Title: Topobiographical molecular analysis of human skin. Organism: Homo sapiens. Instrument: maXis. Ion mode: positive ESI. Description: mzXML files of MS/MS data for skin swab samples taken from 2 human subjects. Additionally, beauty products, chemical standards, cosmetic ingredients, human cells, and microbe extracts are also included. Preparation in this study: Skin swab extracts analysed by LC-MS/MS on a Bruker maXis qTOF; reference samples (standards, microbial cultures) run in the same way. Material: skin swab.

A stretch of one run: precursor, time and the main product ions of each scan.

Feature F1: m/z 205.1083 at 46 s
(91.0548, 5)|(115.0543, 10)|
(117.0582, 7)|(118.0629, 12)|
(120.0795, 5)|(123.0388, 3)|
(130.0636, 6)|(142.0636, 4)|
(143.0713, 5)|(143.9653, 3)|
(144.0797, 6)|(146.0592, 28)|
(147.0621, 5)|(159.0909, 17)|
(163.9386, 7)|(170.0611, 9)|
(188.0699, 100)|(189.0734, 19)

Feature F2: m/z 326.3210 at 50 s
(104.0847, 3)|(107.0863, 7)|
(120.0862, 3)|(123.1170, 4)|
(129.0877, 4)|(131.1061, 4)|
(137.1307, 5)|(141.1666, 4)|
(165.1632, 3)|(167.1419, 5)|
(249.2591, 4)|(267.2670, 15)|
(268.2734, 8)|(285.2782, 100)|
(286.2807, 27)|(287.2831, 4)|
(303.2895, 15)|(304.2945, 6)

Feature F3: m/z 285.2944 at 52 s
(103.0750, 64)|(107.0836, 48)|
(115.0730, 41)|(121.0993, 38)|
(125.0966, 45)|(135.1178, 100)|
(145.1188, 44)|(149.1320, 40)|
(163.1471, 62)|(177.1662, 38)|
(187.1714, 40)|(201.1872, 42)|
(205.1716, 42)|(205.1973, 41)|
(215.1989, 68)|(229.2166, 40)|
(247.2389, 46)|(265.2531, 52)

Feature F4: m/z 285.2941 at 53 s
(95.0874, 42)|(103.0758, 100)|
(111.1166, 43)|(117.0910, 52)|
(125.0953, 87)|(131.1078, 60)|
(135.1149, 89)|(139.1111, 69)|
(145.1234, 47)|(149.1307, 71)|
(153.1259, 47)|(167.1432, 49)|
(181.1577, 49)|(187.1673, 76)|
(191.1797, 51)|(201.1842, 93)|
(209.1885, 47)|(233.2063, 48)

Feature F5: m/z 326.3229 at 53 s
(95.0862, 10)|(97.1007, 10)|
(103.0750, 9)|(109.1005, 8)|
(116.9607, 5)|(117.0930, 6)|
(126.1321, 5)|(141.1270, 5)|
(171.1340, 5)|(187.1710, 6)|
(228.2054, 5)|(265.2553, 5)|
(265.2859, 5)|(267.2671, 24)|
(285.2789, 100)|(286.2825, 19)|
(303.2872, 26)|(304.2866, 6)

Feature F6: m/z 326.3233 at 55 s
(97.1052, 4)|(109.1010, 7)|
(123.1159, 5)|(125.0955, 7)|
(147.1247, 4)|(205.2016, 5)|
(215.1986, 4)|(249.2585, 6)|
(267.2686, 23)|(273.0423, 4)|
(275.1786, 4)|(283.1441, 4)|
(284.2626, 5)|(285.2777, 100)|
(286.2816, 15)|(287.2773, 6)|
(303.2869, 23)|(304.2917, 9)

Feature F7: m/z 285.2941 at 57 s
(95.0836, 62)|(97.1028, 58)|
(103.0744, 100)|(117.0908, 83)|
(135.1157, 69)|(139.1084, 60)|
(145.1220, 57)|(149.1318, 77)|
(159.1365, 64)|(167.1427, 44)|
(177.1610, 50)|(201.1811, 71)|
(209.1893, 67)|(215.1983, 72)|
(225.2171, 45)|(247.2438, 67)|
(249.2509, 41)|(265.2499, 63)

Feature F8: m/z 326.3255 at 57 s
(95.0860, 6)|(103.0760, 3)|
(109.0989, 3)|(111.1182, 3)|
(125.0926, 3)|(137.1346, 5)|
(145.1252, 3)|(215.1997, 4)|
(223.2463, 3)|(265.2516, 4)|
(267.2670, 20)|(268.2705, 8)|
(285.2784, 100)|(286.2820, 22)|
(287.2883, 6)|(293.0038, 3)|
(303.2892, 23)|(304.2906, 4)

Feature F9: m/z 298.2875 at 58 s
(95.0850, 7)|(97.1019, 4)|
(103.0728, 4)|(105.0708, 5)|
(131.1096, 5)|(137.1311, 7)|
(177.0888, 7)|(201.1835, 6)|
(233.9346, 4)|(239.2365, 23)|
(240.2420, 4)|(257.2480, 100)|
(258.2493, 25)|(268.0684, 4)|
(275.2588, 22)|(276.2571, 5)|
(281.0437, 4)|(289.2723, 4)

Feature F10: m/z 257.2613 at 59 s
(103.0754, 100)|(109.1000, 16)|
(115.0763, 19)|(117.0902, 41)|
(121.1022, 22)|(131.1049, 32)|
(135.1187, 16)|(139.1085, 19)|
(143.1069, 18)|(145.1199, 30)|
(153.1286, 20)|(159.1343, 22)|
(163.1473, 30)|(173.1516, 21)|
(181.1594, 34)|(187.1681, 45)|
(201.1877, 22)|(216.2079, 24)

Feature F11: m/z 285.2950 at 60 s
(95.0869, 28)|(97.0987, 26)|
(103.0747, 100)|(111.0829, 31)|
(111.1178, 30)|(113.0585, 25)|
(117.0904, 59)|(121.1016, 43)|
(129.0899, 31)|(135.1167, 25)|
(145.1196, 89)|(153.1267, 41)|
(163.1543, 29)|(187.1695, 48)|
(201.1823, 35)|(216.2001, 39)|
(229.2191, 27)|(243.2328, 58)

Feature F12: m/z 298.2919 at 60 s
(103.0770, 10)|(109.1028, 4)|
(117.0933, 4)|(133.0870, 3)|
(137.1299, 4)|(141.1623, 4)|
(149.1330, 4)|(159.1366, 7)|
(219.2065, 4)|(237.2199, 4)|
(239.2365, 18)|(240.2376, 4)|
(257.2475, 100)|(258.2502, 28)|
(259.2498, 8)|(275.2567, 18)|
(276.2631, 5)|(296.1703, 4)

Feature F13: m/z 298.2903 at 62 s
(95.0866, 9)|(109.1014, 8)|
(115.0762, 4)|(117.0929, 5)|
(123.1152, 9)|(126.1366, 3)|
(139.1515, 6)|(141.1624, 4)|
(155.1425, 3)|(187.1682, 5)|
(215.1957, 5)|(237.2204, 5)|
(239.2361, 14)|(240.2431, 4)|
(257.2467, 100)|(258.2503, 23)|
(275.2579, 17)|(276.2575, 5)

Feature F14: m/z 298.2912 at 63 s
(95.0851, 2)|(103.0728, 5)|
(109.1002, 5)|(117.0914, 2)|
(123.1174, 4)|(125.0968, 2)|
(131.1076, 2)|(135.1160, 2)|
(159.1350, 3)|(219.2117, 2)|
(237.2265, 2)|(239.2361, 15)|
(240.2408, 2)|(257.2475, 100)|
(258.2500, 19)|(275.2563, 25)|
(276.2595, 3)|(289.2651, 2)

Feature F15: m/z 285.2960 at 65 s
(103.0748, 100)|(107.0836, 28)|
(117.0903, 45)|(121.1003, 34)|
(125.0983, 32)|(135.1153, 29)|
(137.1311, 26)|(139.1107, 45)|
(149.1322, 53)|(153.1275, 29)|
(159.1366, 28)|(173.1548, 61)|
(177.1588, 38)|(187.1667, 42)|
(202.1890, 38)|(215.1997, 28)|
(243.2281, 27)|(247.2417, 34)

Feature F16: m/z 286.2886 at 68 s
(101.0651, 25)|(103.0746, 100)|
(107.0836, 29)|(109.1020, 41)|
(113.0675, 29)|(117.0909, 43)|
(121.1004, 41)|(125.0982, 30)|
(129.0900, 26)|(145.1219, 29)|
(150.1351, 43)|(153.1304, 25)|
(159.1398, 33)|(201.1859, 48)|
(205.1773, 51)|(209.1865, 26)|
(229.2213, 37)|(243.2325, 49)

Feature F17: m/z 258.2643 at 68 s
(97.0654, 31)|(101.0632, 47)|
(103.0748, 68)|(112.0761, 35)|
(117.0941, 53)|(131.1059, 28)|
(135.0437, 28)|(139.1161, 36)|
(143.1084, 40)|(146.1280, 29)|
(159.1394, 27)|(163.0774, 31)|
(167.1470, 29)|(171.1340, 28)|
(173.1619, 39)|(187.1696, 100)|
(239.1508, 27)|(244.1143, 43)

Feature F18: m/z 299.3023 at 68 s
(97.0635, 3)|(103.0776, 4)|
(125.0960, 4)|(125.1338, 3)|
(139.1086, 4)|(153.1292, 4)|
(159.1335, 3)|(165.1660, 3)|
(173.1539, 4)|(177.9100, 3)|
(201.1828, 5)|(219.2118, 3)|
(239.2377, 9)|(257.2470, 100)|
(258.2515, 19)|(259.2569, 4)|
(275.2575, 27)|(276.2576, 4)

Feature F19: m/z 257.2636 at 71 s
(95.0847, 66)|(101.0584, 52)|
(103.0749, 83)|(104.0776, 43)|
(109.1007, 92)|(111.1166, 100)|
(117.0901, 60)|(123.1171, 48)|
(125.0969, 86)|(125.1315, 48)|
(145.1233, 45)|(149.1326, 71)|
(153.1326, 65)|(159.1373, 79)|
(173.1516, 60)|(187.1709, 65)|
(205.1787, 50)|(219.2097, 48)

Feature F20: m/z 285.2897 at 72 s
(103.0745, 79)|(117.0913, 43)|
(125.0929, 57)|(135.1170, 87)|
(139.1109, 40)|(142.1325, 44)|
(149.1322, 53)|(153.1233, 51)|
(163.1481, 59)|(171.1365, 44)|
(173.1559, 59)|(177.1678, 43)|
(191.1809, 44)|(201.1840, 50)|
(215.2016, 54)|(247.2462, 82)|
(248.2407, 57)|(265.2504, 100)

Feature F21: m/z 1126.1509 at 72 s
(132.0820, 8)|(143.0703, 11)|
(146.0608, 11)|(155.9839, 8)|
(157.0858, 8)|(188.0694, 100)|
(189.0723, 13)|(205.0974, 83)|
(206.1010, 22)|(207.0582, 9)|
(227.0827, 8)|(247.9437, 7)|
(247.9844, 8)|(267.1154, 8)|
(301.1247, 7)|(580.9973, 8)|
(790.0255, 12)|(922.0114, 26)

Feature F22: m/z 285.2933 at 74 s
(95.0875, 38)|(103.0761, 93)|
(107.0811, 43)|(117.0923, 74)|
(121.0996, 84)|(125.0957, 100)|
(131.1076, 60)|(139.1102, 50)|
(145.1224, 70)|(149.1340, 38)|
(159.1385, 55)|(163.1479, 58)|
(181.1606, 39)|(187.1655, 55)|
(191.1780, 47)|(201.1864, 42)|
(243.2323, 42)|(267.2650, 45)

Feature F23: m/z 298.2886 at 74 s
(102.0682, 4)|(103.0751, 3)|
(109.1006, 7)|(110.1034, 3)|
(111.0828, 3)|(123.1158, 4)|
(131.1059, 4)|(137.1326, 4)|
(153.1297, 3)|(202.9535, 3)|
(237.2241, 5)|(239.2384, 17)|
(245.2308, 3)|(255.2249, 3)|
(257.2469, 100)|(258.2508, 16)|
(275.2571, 20)|(276.2636, 5)

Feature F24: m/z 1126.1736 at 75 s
(144.0805, 3)|(146.0635, 5)|
(159.0899, 3)|(188.0709, 40)|
(189.0741, 9)|(190.0790, 3)|
(205.0970, 100)|(206.0985, 10)|
(207.0978, 5)|(321.9238, 4)|
(335.1193, 4)|(677.9663, 7)|
(810.9630, 4)|(922.0108, 31)|
(922.0904, 6)|(923.0108, 11)|
(943.9996, 5)|(944.9891, 3)

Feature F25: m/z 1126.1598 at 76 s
(118.0633, 10)|(144.0818, 11)|
(146.0609, 15)|(160.0752, 6)|
(160.0928, 8)|(188.0689, 92)|
(189.0749, 23)|(205.0969, 100)|
(206.1023, 20)|(207.1037, 7)|
(366.1263, 8)|(545.9696, 7)|
(773.8491, 6)|(789.9942, 12)|
(844.9653, 7)|(847.5043, 8)|
(922.0098, 58)|(923.0093, 22)

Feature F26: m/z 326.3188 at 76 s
(95.0837, 4)|(109.1007, 3)|
(111.1171, 4)|(121.1035, 5)|
(123.1145, 5)|(124.1195, 4)|
(137.1327, 4)|(153.1661, 3)|
(167.1778, 3)|(173.1528, 4)|
(187.1712, 3)|(267.2681, 25)|
(268.2738, 4)|(285.2782, 100)|
(286.2805, 29)|(287.2761, 3)|
(303.2888, 27)|(304.2967, 5)

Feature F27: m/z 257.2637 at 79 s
(97.1003, 28)|(103.0756, 100)|
(111.1139, 27)|(117.0900, 56)|
(127.1120, 18)|(129.0884, 25)|
(131.1050, 39)|(135.1130, 19)|
(137.1316, 23)|(139.1148, 29)|
(145.1219, 20)|(153.1251, 29)|
(157.1207, 33)|(159.1401, 22)|
(163.0757, 20)|(205.1848, 30)|
(219.2090, 22)|(237.2210, 33)

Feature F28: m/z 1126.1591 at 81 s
(118.0642, 5)|(132.0829, 4)|
(144.0803, 8)|(146.0595, 12)|
(159.0856, 4)|(160.0891, 5)|
(188.0706, 100)|(189.0730, 21)|
(205.0978, 80)|(206.0999, 17)|
(280.0746, 5)|(722.9638, 5)|
(789.9785, 10)|(790.9882, 5)|
(922.0118, 44)|(923.0179, 14)|
(924.0038, 8)|(1017.9016, 5)

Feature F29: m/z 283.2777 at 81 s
(109.0989, 47)|(111.0799, 51)|
(113.0632, 30)|(117.0913, 86)|
(120.0805, 32)|(121.1003, 32)|
(122.1033, 33)|(125.0951, 29)|
(131.1059, 57)|(135.1189, 29)|
(139.1124, 100)|(149.1342, 48)|
(173.1504, 52)|(187.1683, 46)|
(191.1810, 42)|(215.1988, 73)|
(247.2474, 30)|(255.1106, 30)

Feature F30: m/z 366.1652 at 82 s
(121.1013, 43)|(189.0744, 43)|
(194.1048, 41)|(205.0953, 35)|
(231.1635, 46)|(233.0961, 41)|
(236.1444, 41)|(243.1029, 35)|
(245.8975, 46)|(277.0154, 41)|
(279.9682, 48)|(285.2787, 100)|
(292.9664, 41)|(303.2919, 46)|
(327.2105, 46)|(364.0976, 50)

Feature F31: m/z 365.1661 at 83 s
(118.0637, 89)|(125.0604, 79)|
(133.0871, 75)|(151.0916, 100)|
(164.1124, 79)|(170.9728, 75)|
(188.0683, 68)|(205.1005, 68)|
(248.1474, 71)|(249.0941, 75)|
(249.1725, 68)|(303.2296, 71)|
(303.2954, 75)|(316.9527, 79)|
(318.9060, 75)|(332.0655, 82)|
(361.9083, 75)

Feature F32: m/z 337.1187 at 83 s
(111.1100, 45)|(120.0796, 57)|
(149.0603, 48)|(153.9520, 45)|
(159.0305, 50)|(167.0879, 52)|
(205.1005, 48)|(223.1008, 52)|
(239.2341, 55)|(257.2449, 48)|
(279.0575, 45)|(280.2744, 50)|
(282.1080, 50)|(321.0897, 48)|
(335.1301, 100)

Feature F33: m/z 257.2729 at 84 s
(97.0660, 36)|(103.0755, 100)|
(111.1163, 21)|(113.0947, 21)|
(117.0896, 43)|(121.1036, 21)|
(131.1051, 43)|(145.1203, 40)|
(159.1348, 44)|(167.1401, 33)|
(173.1520, 38)|(195.9149, 38)|
(197.1301, 21)|(202.1905, 23)|
(209.1865, 21)|(215.2027, 45)|
(219.2137, 29)|(239.1462, 27)

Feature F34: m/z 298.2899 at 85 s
(95.0838, 8)|(97.1046, 5)|
(109.1004, 10)|(111.1142, 5)|
(135.1177, 9)|(137.1322, 8)|
(149.1380, 6)|(151.1502, 6)|
(177.1444, 5)|(187.1667, 7)|
(215.2074, 8)|(239.2343, 23)|
(240.2404, 8)|(257.2470, 100)|
(258.2494, 31)|(275.2569, 28)|
(276.2596, 9)|(277.2721, 6)

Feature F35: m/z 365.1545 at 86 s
(133.0870, 50)|(157.0983, 61)|
(184.0939, 55)|(185.0392, 66)|
(188.0783, 47)|(196.0096, 55)|
(196.8818, 53)|(237.0711, 55)|
(239.2403, 55)|(243.1028, 53)|
(251.0843, 53)|(267.2650, 100)|
(281.2738, 53)|(326.0428, 50)|
(363.2560, 58)

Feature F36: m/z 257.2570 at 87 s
(103.0764, 53)|(111.1183, 27)|
(115.0741, 37)|(116.0637, 27)|
(117.0902, 100)|(121.1013, 34)|
(123.1170, 34)|(131.1055, 76)|
(135.1177, 58)|(149.1320, 28)|
(163.1460, 43)|(173.1492, 53)|
(174.1590, 28)|(201.9182, 27)|
(202.1952, 29)|(215.2037, 48)|
(219.2077, 52)|(237.2255, 34)

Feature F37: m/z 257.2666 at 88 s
(93.0742, 26)|(95.0850, 55)|
(98.1044, 29)|(103.0760, 100)|
(109.0989, 32)|(117.0927, 41)|
(118.0923, 49)|(129.0900, 37)|
(131.1087, 53)|(135.1167, 53)|
(139.1110, 33)|(149.1328, 55)|
(157.1208, 30)|(163.1505, 32)|
(178.9244, 30)|(187.1700, 33)|
(201.1844, 36)|(219.2112, 35)

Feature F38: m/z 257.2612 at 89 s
(95.0846, 20)|(97.1046, 35)|
(103.0762, 65)|(109.1014, 20)|
(112.1224, 24)|(117.0915, 100)|
(121.1014, 25)|(131.1080, 41)|
(131.1287, 22)|(139.1117, 47)|
(145.1220, 31)|(167.1464, 37)|
(173.1521, 41)|(182.1648, 21)|
(195.1717, 27)|(215.2010, 27)|
(219.2121, 68)|(238.1775, 22)

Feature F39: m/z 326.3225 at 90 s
(99.1211, 3)|(103.0508, 4)|
(103.0851, 4)|(112.0487, 4)|
(117.0905, 4)|(123.1171, 6)|
(126.1389, 4)|(149.1355, 7)|
(157.1261, 4)|(163.1477, 7)|
(229.2195, 5)|(247.2386, 4)|
(267.2668, 18)|(268.2770, 7)|
(285.2793, 100)|(286.2826, 21)|
(303.2897, 22)|(304.3005, 7)

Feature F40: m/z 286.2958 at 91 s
(97.1030, 47)|(99.0835, 49)|
(103.0779, 68)|(117.0897, 80)|
(121.1028, 49)|(135.1154, 54)|
(139.1105, 100)|(153.1303, 64)|
(154.1297, 41)|(173.1518, 42)|
(177.1553, 41)|(187.1682, 61)|
(203.1859, 44)|(223.0266, 56)|
(229.2231, 66)|(233.2085, 61)|
(265.2444, 51)|(268.2638, 68)

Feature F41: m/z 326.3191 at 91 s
(109.1014, 7)|(125.0960, 5)|
(135.1136, 4)|(139.1078, 7)|
(151.1460, 3)|(187.1738, 3)|
(195.0477, 3)|(201.1864, 4)|
(243.2302, 4)|(247.2393, 7)|
(248.2522, 3)|(249.2586, 7)|
(267.2679, 12)|(268.2698, 5)|
(285.2789, 100)|(286.2803, 17)|
(303.2896, 20)|(304.2918, 9)

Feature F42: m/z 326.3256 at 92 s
(97.0998, 5)|(103.0750, 5)|
(109.1003, 5)|(111.1165, 4)|
(113.1330, 4)|(121.0991, 4)|
(123.1183, 4)|(137.1291, 12)|
(153.1217, 4)|(177.1611, 9)|
(181.0823, 4)|(215.2005, 5)|
(267.2677, 12)|(285.2791, 100)|
(286.2828, 24)|(287.2833, 4)|
(303.2896, 22)|(307.0392, 4)

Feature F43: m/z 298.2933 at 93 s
(103.0744, 3)|(109.1021, 3)|
(117.0900, 3)|(125.0959, 3)|
(131.1059, 4)|(133.0870, 3)|
(135.1153, 5)|(143.1083, 3)|
(145.1203, 3)|(149.1313, 5)|
(239.2374, 8)|(240.2399, 4)|
(247.0866, 3)|(257.2478, 100)|
(258.2494, 16)|(272.0345, 4)|
(275.2570, 17)|(276.2568, 7)

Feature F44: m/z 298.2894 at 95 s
(103.0745, 4)|(109.0997, 7)|
(117.0908, 4)|(123.1153, 8)|
(131.1081, 7)|(140.1084, 4)|
(149.1160, 4)|(167.1456, 4)|
(177.0899, 4)|(182.1647, 4)|
(191.1868, 4)|(194.0105, 4)|
(239.2346, 15)|(240.2449, 6)|
(257.2477, 100)|(258.2496, 24)|
(259.2520, 5)|(275.2561, 22)

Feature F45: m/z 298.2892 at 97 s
(95.0855, 6)|(97.1007, 7)|
(101.0584, 5)|(103.0754, 8)|
(109.1007, 15)|(123.1173, 8)|
(125.1316, 6)|(133.0847, 5)|
(153.1242, 5)|(177.1039, 5)|
(239.2345, 19)|(245.1591, 5)|
(257.2473, 100)|(258.2499, 31)|
(259.2537, 6)|(275.2567, 37)|
(276.2565, 7)|(277.2577, 8)

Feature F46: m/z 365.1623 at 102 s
(168.0793, 86)|(203.1009, 86)|
(207.0984, 86)|(233.1568, 86)|
(243.1059, 100)|(250.0897, 95)|
(264.1216, 91)|(280.8938, 91)|
(331.1459, 95)

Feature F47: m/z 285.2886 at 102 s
(95.0816, 29)|(97.1026, 32)|
(103.0757, 44)|(107.0852, 47)|
(109.1020, 43)|(111.0806, 65)|
(117.0897, 48)|(121.1007, 42)|
(125.0930, 29)|(135.1159, 49)|
(139.1172, 33)|(149.1336, 100)|
(167.1404, 46)|(174.1564, 29)|
(177.1637, 43)|(220.2207, 29)|
(229.2182, 56)|(265.2575, 38)

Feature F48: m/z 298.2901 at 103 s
(103.0730, 3)|(105.0361, 4)|
(109.1008, 10)|(117.0953, 4)|
(118.0923, 4)|(137.1275, 4)|
(139.1383, 3)|(153.1365, 4)|
(159.1408, 6)|(177.1628, 4)|
(235.1007, 4)|(239.2355, 16)|
(240.2377, 5)|(257.2472, 100)|
(258.2508, 23)|(259.2562, 4)|
(275.2579, 29)|(276.2597, 5)

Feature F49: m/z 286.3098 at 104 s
(95.0851, 33)|(103.0736, 74)|
(111.0844, 100)|(117.0906, 62)|
(121.0999, 64)|(129.1306, 33)|
(135.1210, 82)|(139.1114, 54)|
(143.1048, 35)|(149.1311, 61)|
(153.1276, 71)|(195.1763, 60)|
(202.1884, 57)|(215.2024, 38)|
(216.2051, 36)|(229.2142, 51)|
(243.2321, 56)|(247.2393, 49)

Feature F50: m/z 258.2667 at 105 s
(93.0709, 47)|(101.0584, 49)|
(103.0763, 100)|(111.0764, 44)|
(117.0887, 100)|(121.1039, 29)|
(125.0952, 37)|(131.1113, 34)|
(132.1097, 45)|(139.1148, 45)|
(141.1270, 44)|(149.1305, 41)|
(151.1478, 30)|(153.1292, 64)|
(163.1496, 30)|(174.1590, 32)|
(187.1667, 44)|(201.1825, 77)

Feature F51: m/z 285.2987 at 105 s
(109.0989, 52)|(117.0915, 89)|
(135.1150, 48)|(149.1336, 41)|
(153.1276, 67)|(159.1380, 48)|
(173.1558, 63)|(191.1793, 100)|
(200.1733, 63)|(206.1981, 61)|
(219.1953, 41)|(223.2594, 47)|
(243.2313, 45)|(244.8760, 42)|
(247.2439, 58)|(266.2129, 42)|
(266.2540, 61)|(283.1227, 50)

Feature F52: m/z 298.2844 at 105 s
(95.0868, 5)|(103.0763, 7)|
(117.0945, 5)|(123.1173, 10)|
(139.1078, 6)|(143.1108, 6)|
(153.1242, 10)|(159.1325, 5)|
(163.1471, 6)|(211.0843, 6)|
(221.2222, 6)|(233.2115, 5)|
(237.2202, 7)|(239.2369, 33)|
(240.2382, 16)|(257.2469, 100)|
(258.2504, 15)|(275.2575, 17)

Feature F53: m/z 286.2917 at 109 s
(103.0779, 77)|(111.1194, 95)|
(121.0999, 57)|(135.1169, 100)|
(139.1117, 69)|(145.1276, 41)|
(153.1255, 59)|(159.1392, 51)|
(163.0775, 46)|(167.1470, 51)|
(173.1554, 44)|(209.1923, 72)|
(215.2017, 87)|(216.2002, 59)|
(225.2381, 39)|(229.2124, 43)|
(243.2270, 54)|(275.1555, 41)

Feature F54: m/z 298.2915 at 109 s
(95.0837, 7)|(103.0710, 5)|
(109.1003, 7)|(117.0919, 5)|
(123.1172, 4)|(135.1096, 5)|
(153.1316, 5)|(159.1398, 5)|
(177.1286, 4)|(221.2262, 6)|
(224.2396, 4)|(239.2368, 10)|
(240.2399, 8)|(257.2473, 100)|
(258.2517, 19)|(259.2562, 6)|
(275.2582, 34)|(276.2660, 7)

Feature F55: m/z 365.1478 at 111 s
(129.0584, 76)|(146.0416, 64)|
(149.1161, 61)|(167.0699, 100)|
(181.0851, 67)|(208.0953, 67)|
(237.1354, 61)|(243.0976, 70)|
(269.8356, 73)|(303.2574, 61)|
(305.1333, 67)|(322.0932, 61)

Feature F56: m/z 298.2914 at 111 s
(95.0864, 11)|(97.1026, 5)|
(107.0836, 5)|(109.0994, 7)|
(124.1248, 5)|(125.1004, 5)|
(138.1340, 5)|(173.1524, 6)|
(177.1259, 7)|(221.2260, 7)|
(239.2350, 14)|(240.2448, 12)|
(257.2474, 100)|(258.2509, 23)|
(273.0719, 5)|(275.2577, 25)|
(276.2643, 7)|(289.2689, 5)

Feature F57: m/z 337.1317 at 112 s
(118.9212, 37)|(125.1427, 40)|
(129.1035, 38)|(157.1282, 46)|
(184.0183, 40)|(239.2310, 37)|
(257.2475, 35)|(261.1894, 37)|
(293.9097, 37)|(335.1229, 100)

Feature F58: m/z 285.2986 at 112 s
(97.1006, 58)|(101.0584, 50)|
(103.0750, 100)|(109.0995, 78)|
(115.0748, 46)|(117.0910, 74)|
(123.1153, 54)|(125.0946, 64)|
(125.1333, 72)|(139.1126, 68)|
(149.1299, 49)|(153.1284, 51)|
(173.1532, 78)|(201.1865, 62)|
(209.1904, 45)|(215.2007, 57)|
(230.2183, 49)|(247.2427, 66)

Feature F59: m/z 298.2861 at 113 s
(95.0863, 6)|(111.1162, 6)|
(117.0890, 4)|(123.1173, 9)|
(125.0973, 5)|(145.1227, 4)|
(160.1431, 6)|(217.0487, 4)|
(221.2248, 6)|(228.0365, 4)|
(239.2379, 10)|(257.0959, 4)|
(257.2469, 100)|(258.1841, 4)|
(258.2515, 15)|(259.2536, 5)|
(275.2575, 24)|(276.2607, 6)

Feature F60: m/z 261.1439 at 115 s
(115.0539, 51)|(123.0829, 49)|
(130.0677, 47)|(143.9993, 49)|
(144.1091, 47)|(146.0704, 58)|
(146.1257, 47)|(150.0572, 56)|
(183.9213, 53)|(188.0693, 100)|
(197.1330, 58)|(210.1193, 49)|
(231.2453, 51)|(235.1587, 58)|
(242.0716, 47)|(244.1051, 65)|
(245.0908, 47)|(253.1267, 58)

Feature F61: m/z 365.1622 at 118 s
(102.9136, 47)|(120.0774, 50)|
(129.0583, 47)|(186.0900, 60)|
(201.1195, 58)|(217.0957, 60)|
(243.1090, 50)|(243.1555, 50)|
(256.1278, 58)|(283.1776, 55)|
(285.2826, 50)|(297.1499, 47)|
(301.1939, 100)|(325.3467, 60)|
(328.2507, 47)|(363.1331, 37)

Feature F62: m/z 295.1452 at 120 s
(90.0759, 10)|(95.0837, 16)|
(109.1031, 14)|(120.0806, 38)|
(123.1189, 15)|(131.1082, 14)|
(136.0736, 13)|(145.1204, 10)|
(166.0854, 47)|(173.1556, 11)|
(200.0411, 10)|(216.1388, 10)|
(232.0955, 16)|(239.2356, 29)|
(257.2479, 100)|(275.2576, 25)|
(278.0955, 12)|(293.1036, 18)

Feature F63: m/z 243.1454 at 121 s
(98.9787, 41)|(132.0927, 43)|
(135.0784, 85)|(141.0656, 41)|
(146.9319, 41)|(158.0717, 37)|
(160.9921, 50)|(169.0829, 35)|
(185.0798, 35)|(187.0704, 39)|
(187.0971, 100)|(189.0908, 44)|
(193.1227, 39)|(197.1256, 46)|
(199.0862, 39)|(202.1189, 35)|
(208.0551, 35)|(227.0948, 35)

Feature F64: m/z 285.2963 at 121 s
(103.0754, 100)|(104.0786, 45)|
(107.0836, 46)|(109.0993, 86)|
(111.1155, 61)|(117.0913, 70)|
(131.1072, 58)|(139.1121, 54)|
(145.1213, 58)|(149.1322, 52)|
(163.1486, 54)|(171.1340, 64)|
(173.1513, 90)|(191.1778, 75)|
(229.2198, 77)|(233.2115, 55)|
(265.2502, 70)|(283.1523, 62)

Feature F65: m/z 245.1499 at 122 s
(97.9961, 13)|(132.0775, 15)|
(132.0993, 15)|(134.1097, 18)|
(139.0586, 13)|(144.0781, 13)|
(144.0995, 23)|(161.9597, 13)|
(173.0536, 15)|(174.1250, 13)|
(175.7975, 17)|(183.0353, 17)|
(187.0970, 100)|(197.0724, 15)|
(198.1392, 14)|(204.9325, 16)|
(218.0194, 13)|(218.0811, 16)

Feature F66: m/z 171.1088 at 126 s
(89.9364, 42)|(96.0515, 33)|
(109.0263, 84)|(111.0094, 44)|
(111.0408, 37)|(113.0591, 35)|
(117.0726, 51)|(126.0317, 100)|
(130.1606, 58)|(130.9682, 37)|
(140.0582, 42)|(141.0551, 61)|
(141.0892, 37)|(142.0567, 39)|
(150.0171, 40)|(158.0517, 35)|
(169.0492, 82)|(169.0799, 37)

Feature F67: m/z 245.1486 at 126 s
(95.0855, 13)|(100.0775, 18)|
(102.0843, 13)|(123.0807, 13)|
(128.9500, 13)|(129.0586, 16)|
(132.1000, 13)|(144.1037, 14)|
(147.1175, 13)|(149.0967, 17)|
(156.1330, 15)|(171.9856, 13)|
(179.0069, 15)|(187.0965, 100)|
(188.1009, 15)|(197.1288, 33)|
(205.9213, 14)|(226.1491, 15)

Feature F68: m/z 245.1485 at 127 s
(100.0736, 17)|(127.0807, 19)|
(129.1262, 17)|(131.0559, 17)|
(132.1056, 38)|(139.0493, 21)|
(153.0927, 34)|(156.0138, 17)|
(174.9656, 18)|(183.1049, 19)|
(187.0988, 100)|(188.1107, 17)|
(197.1326, 22)|(198.1259, 27)|
(206.0812, 20)|(209.1564, 18)|
(229.2151, 18)|(230.1522, 19)

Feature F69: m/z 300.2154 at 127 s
(75.9159, 5)|(95.0836, 9)|
(103.0751, 7)|(111.1142, 9)|
(137.0603, 9)|(139.1095, 7)|
(159.0907, 9)|(187.1699, 8)|
(188.1789, 5)|(201.1877, 6)|
(225.0977, 5)|(239.2340, 9)|
(257.2479, 100)|(258.2521, 23)|
(275.2586, 17)|(276.2578, 13)|
(283.1766, 15)|(285.2779, 10)

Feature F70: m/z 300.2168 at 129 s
(94.0396, 12)|(109.0997, 9)|
(117.0855, 8)|(133.0872, 19)|
(137.0609, 13)|(139.1102, 9)|
(143.1204, 9)|(173.1542, 11)|
(177.1124, 14)|(195.1228, 14)|
(205.1176, 7)|(239.2386, 18)|
(257.2471, 100)|(258.2520, 34)|
(259.0732, 8)|(275.2578, 26)|
(276.2624, 17)|(283.1743, 37)

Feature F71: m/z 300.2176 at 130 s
(94.0454, 9)|(103.0739, 13)|
(119.0470, 10)|(133.0848, 58)|
(137.0593, 56)|(141.0939, 9)|
(149.1323, 14)|(151.1478, 9)|
(171.1138, 9)|(177.1086, 28)|
(257.2472, 100)|(258.2506, 20)|
(259.2523, 12)|(268.0726, 15)|
(275.2556, 40)|(283.1756, 69)|
(284.1791, 12)|(285.2859, 9)

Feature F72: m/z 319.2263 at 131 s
(107.0507, 10)|(109.0262, 7)|
(112.0150, 7)|(113.9741, 7)|
(123.0454, 7)|(128.0485, 8)|
(160.0500, 7)|(171.0991, 100)|
(178.0585, 7)|(185.1014, 8)|
(195.1060, 9)|(221.0831, 9)|
(255.1741, 7)|(263.0903, 9)|
(274.1012, 8)|(278.0852, 9)|
(281.0919, 11)|(319.2256, 9)

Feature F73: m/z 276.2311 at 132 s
(97.1026, 44)|(156.0559, 49)|
(159.0940, 40)|(202.0808, 39)|
(205.0036, 47)|(205.0663, 67)|
(210.1077, 47)|(212.1211, 40)|
(215.1986, 39)|(231.0578, 42)|
(233.0667, 46)|(236.1750, 42)|
(248.0909, 37)|(249.1003, 37)|
(254.1018, 44)|(257.2476, 100)|
(258.2545, 70)|(267.1025, 44)

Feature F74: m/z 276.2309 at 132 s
(106.0635, 31)|(120.1000, 34)|
(132.9930, 34)|(139.0749, 38)|
(159.0906, 51)|(162.1039, 34)|
(171.0975, 43)|(202.0905, 34)|
(203.0866, 32)|(214.1383, 29)|
(217.0809, 32)|(233.0748, 32)|
(235.1616, 31)|(257.2011, 31)|
(257.2495, 100)|(258.1234, 31)|
(258.2514, 53)|(260.2166, 31)
